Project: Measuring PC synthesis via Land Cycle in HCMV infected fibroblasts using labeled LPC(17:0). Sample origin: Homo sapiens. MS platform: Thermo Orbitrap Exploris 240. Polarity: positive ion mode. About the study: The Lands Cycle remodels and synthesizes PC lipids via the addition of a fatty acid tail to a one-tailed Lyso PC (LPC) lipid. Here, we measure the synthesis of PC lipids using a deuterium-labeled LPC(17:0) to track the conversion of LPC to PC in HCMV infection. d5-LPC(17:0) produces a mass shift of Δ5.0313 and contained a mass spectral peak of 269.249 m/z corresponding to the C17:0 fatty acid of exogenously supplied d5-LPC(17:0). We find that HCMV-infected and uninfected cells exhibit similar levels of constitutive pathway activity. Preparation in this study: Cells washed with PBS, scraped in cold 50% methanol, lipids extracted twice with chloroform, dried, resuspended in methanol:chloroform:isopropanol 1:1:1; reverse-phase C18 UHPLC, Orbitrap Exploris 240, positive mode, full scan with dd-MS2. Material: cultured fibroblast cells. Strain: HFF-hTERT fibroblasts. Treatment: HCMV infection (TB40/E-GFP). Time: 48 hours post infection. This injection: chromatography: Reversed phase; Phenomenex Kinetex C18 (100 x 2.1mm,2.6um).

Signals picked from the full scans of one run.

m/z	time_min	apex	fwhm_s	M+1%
450.3918	6.78	3.3e4	8	-
482.4052	6.78	2.5e4	4	-
420.3446	6.78	2.5e4	11	-
779.6321	6.79	6.0e4	17	-
612.5198	6.79	4.0e4	10	-
775.6045	6.79	3.7e4	9	-
836.2382	6.79	3.4e4	5	-
703.5751	6.79	3.2e4	4	-
565.4341	6.79	2.6e4	12	-
532.3633	6.79	2.6e4	9	-
430.0889	6.80	2.6e4	9	-
685.4778	6.80	2.4e4	11	-
604.3882	6.81	4.6e4	6	-
648.5236	6.81	3.9e4	5	-
359.0284	6.81	2.7e4	23	-
517.2193	6.81	2.7e4	11	-
204.9869	6.81	2.6e4	23	-
762.5282	6.81	2.5e4	13	-
552.3743	6.82	4.9e4	10	-
521.4177	6.82	2.8e4	8	-
544.4568	6.83	4.3e4	11	-
780.6352	6.83	3.5e4	9	-
593.3552	6.83	3.1e4	8	-
620.3748	6.83	3.1e4	9	-
467.2210	6.84	3.8e4	5	-
665.3554	6.84	2.8e4	3	-
516.4256	6.84	2.4e4	8	-
225.1962	6.85	3.8e4	13	-
443.1847	6.85	3.6e4	11	-
546.3598	6.85	3.6e4	7	-
835.2392	6.86	5.7e4	6	-
774.6012	6.87	5.2e4	14	-
514.4185	6.87	4.1e4	11	-
574.4947	6.87	3.8e4	6	-
664.5148	6.87	3.1e4	10	-
527.3194	6.87	2.5e4	7	-
472.2175	6.89	2.9e4	24	-
279.0934	6.90	3.4e4	3	-
445.1198	6.90	3.2e4	20	-
791.5628	6.90	3.0e4	9	-
261.1486	6.91	2.4e4	9	-
673.5492	6.92	3.3e4	8	-
664.4566	6.92	2.9e4	4	-
313.2737	6.92	2.4e4	5	-
685.4787	6.94	2.4e4	4	-
669.6228	6.95	2.5e4	9	-
504.3125	6.95	2.4e4	11	-
601.4862	6.96	2.9e4	14	-
674.5536	6.96	2.8e4	7	-
302.3052	6.96	2.5e4	21	-
630.5577	6.97	4.8e4	7	-
669.5858	6.97	2.7e4	7	-
676.4372	6.98	4.2e4	6	-
908.2587	6.98	3.7e4	20	-
721.4156	6.98	3.4e4	9	-
558.4214	6.98	3.1e4	23	-
812.5416	6.98	2.4e4	6	-
668.6187	6.99	5.6e4	9	-
906.2594	6.99	4.9e4	14	-
574.3167	6.99	3.4e4	13	-
642.5312	6.99	3.1e4	4	-
447.1561	6.99	2.7e4	23	-
309.2061	6.99	2.6e4	35	-
721.6433	6.99	2.4e4	21	-
218.0427	7.00	3.2e4	10	-
514.3949	7.00	3.1e4	37	-
317.1723	7.00	2.5e4	14	-
532.3634	7.00	2.4e4	13	-
1226.8079	7.01	3.6e4	3	-
214.2165	7.01	3.4e4	9	-
763.2191	7.01	3.2e4	16	-
312.3261	7.01	2.9e4	23	-
368.3887	7.01	2.7e4	8	-
668.5826	7.02	6.0e4	6	-
704.5151	7.02	4.3e4	5	-
415.2115	7.02	3.6e4	22	-
683.3192	7.02	3.4e4	32	-
526.4313	7.02	2.8e4	27	-
335.2793	7.03	2.9e4	19	-
282.2791	7.03	2.7e4	21	-
748.6453	7.04	3.8e4	9	-
232.0582	7.04	2.4e4	16	-
732.5531	7.05	3.8e4	11	58
721.5465	7.06	3.0e4	6	-
662.5002	7.11	5.3e4	9	-
699.4940	7.13	2.6e4	10	-
774.6612	7.14	5.3e4	6	58
776.5440	7.18	2.9e4	21	-
758.5697	7.20	2.7e4	14	-
510.5073	7.22	2.7e4	5	-
509.5040	7.23	4.8e4	6	-
908.2581	7.24	2.9e4	16	-
788.6165	7.26	4.7e4	13	-
428.1761	7.26	3.0e4	8	-
350.8925	7.27	2.8e4	20	-
678.3645	7.29	2.8e4	9	-
699.6326	7.31	3.6e4	19	-
705.5197	7.31	2.4e4	11	-
1074.3064	7.32	5.9e4	4	-
1072.3077	7.32	5.1e4	4	93
527.3196	7.32	3.8e4	6	-
660.6145	7.33	2.6e4	32	-
634.5408	7.34	6.2e4	9	-
639.4958	7.34	5.6e4	8	-
535.4335	7.34	3.2e4	4	-
570.4575	7.34	3.2e4	38	-
313.2739	7.34	3.0e4	3	-
327.0781	7.34	2.9e4	6	-
617.5142	7.34	2.8e4	3	-
489.3134	7.35	2.8e4	6	-
625.3981	7.36	5.8e4	5	-
217.1070	7.36	4.2e4	8	-
953.7056	7.37	6.3e4	4	-
812.5412	7.37	6.1e4	16	-
454.3737	7.37	5.8e4	14	-
429.1453	7.37	4.8e4	10	-
219.0391	7.37	3.9e4	18	-
360.3238	7.37	2.9e4	12	-
531.4620	7.38	6.3e4	23	-
516.3319	7.38	4.8e4	16	-
602.4473	7.38	4.3e4	20	-
761.3732	7.38	4.2e4	4	-
445.1199	7.38	3.3e4	20	-
451.3613	7.39	5.0e4	9	-
614.5016	7.39	4.3e4	6	-
401.1838	7.39	4.1e4	8	-
907.2604	7.39	3.8e4	26	-
498.3845	7.39	3.6e4	20	-
767.6589	7.40	5.5e4	4	-
696.6500	7.41	5.0e4	4	-
420.2188	7.41	5.0e4	3	-
431.2427	7.41	3.6e4	14	-
506.4206	7.41	3.6e4	14	-
734.5691	7.42	3.1e4	4	-
776.6766	7.43	6.1e4	13	72
405.2102	7.44	5.6e4	14	-
544.4569	7.44	4.2e4	16	-
687.5595	7.44	3.4e4	6	-
503.4308	7.44	3.0e4	3	-
350.8926	7.44	3.0e4	8	-
773.2734	7.44	2.5e4	4	-
461.3093	7.45	3.7e4	4	-
579.5342	7.46	2.7e4	19	-
614.1805	7.47	3.6e4	5	-
718.5332	7.48	4.0e4	16	-
527.3193	7.48	3.1e4	15	-
694.4959	7.49	4.3e4	3	-
701.4097	7.50	5.6e4	6	-
906.2595	7.50	4.3e4	8	-
804.6352	7.50	4.2e4	7	-
725.3657	7.50	4.2e4	4	-
532.4647	7.50	3.5e4	16	-
420.3448	7.50	2.9e4	21	-
412.1886	7.50	2.6e4	5	-
689.1996	7.50	2.4e4	17	-
607.4340	7.50	2.4e4	11	-
415.2727	7.52	3.9e4	8	-
219.0389	7.52	3.6e4	9	-
701.2536	7.52	3.4e4	11	-
430.8881	7.52	2.9e4	6	-
218.0425	7.52	2.6e4	10	-
217.1071	7.52	2.4e4	23	-
486.3024	7.53	3.6e4	5	-
543.4294	7.53	2.7e4	12	-
587.5486	7.54	6.1e4	4	46
761.7133	7.54	3.9e4	7	-
499.4356	7.54	2.5e4	9	-
682.5744	7.55	4.7e4	5	-
624.6402	7.55	3.2e4	4	-
617.4664	7.56	2.4e4	14	-
447.1561	7.56	2.4e4	9	-
593.4658	7.57	2.6e4	15	-
765.6152	7.58	3.6e4	9	65
772.5853	7.58	3.5e4	7	68
614.1804	7.59	3.7e4	19	-
409.3102	7.59	3.6e4	9	-
773.2747	7.59	2.5e4	8	-
575.5507	7.60	2.7e4	4	-
761.5883	7.61	5.8e4	15	-
786.5999	7.62	5.3e4	11	-
615.4958	7.62	4.8e4	8	-
573.4918	7.62	3.4e4	8	-
282.9051	7.62	2.4e4	23	-
407.1636	7.63	2.7e4	14	-
610.5406	7.64	2.9e4	8	-
787.6033	7.65	2.9e4	11	-
575.5034	7.65	2.4e4	9	-
1146.3257	7.66	4.2e4	3	103
286.3014	7.66	3.0e4	14	-
438.3790	7.69	2.4e4	11	-
732.5529	7.70	3.1e4	3	-
548.3583	7.70	2.9e4	13	-
471.4046	7.71	3.5e4	9	-
426.3427	7.71	2.4e4	11	-
430.0895	7.71	2.4e4	26	-
507.3655	7.73	4.6e4	15	-
488.3007	7.73	4.2e4	43	-
488.3372	7.73	2.8e4	6	-
675.5086	7.73	2.7e4	13	-
430.8887	7.73	2.7e4	4	-
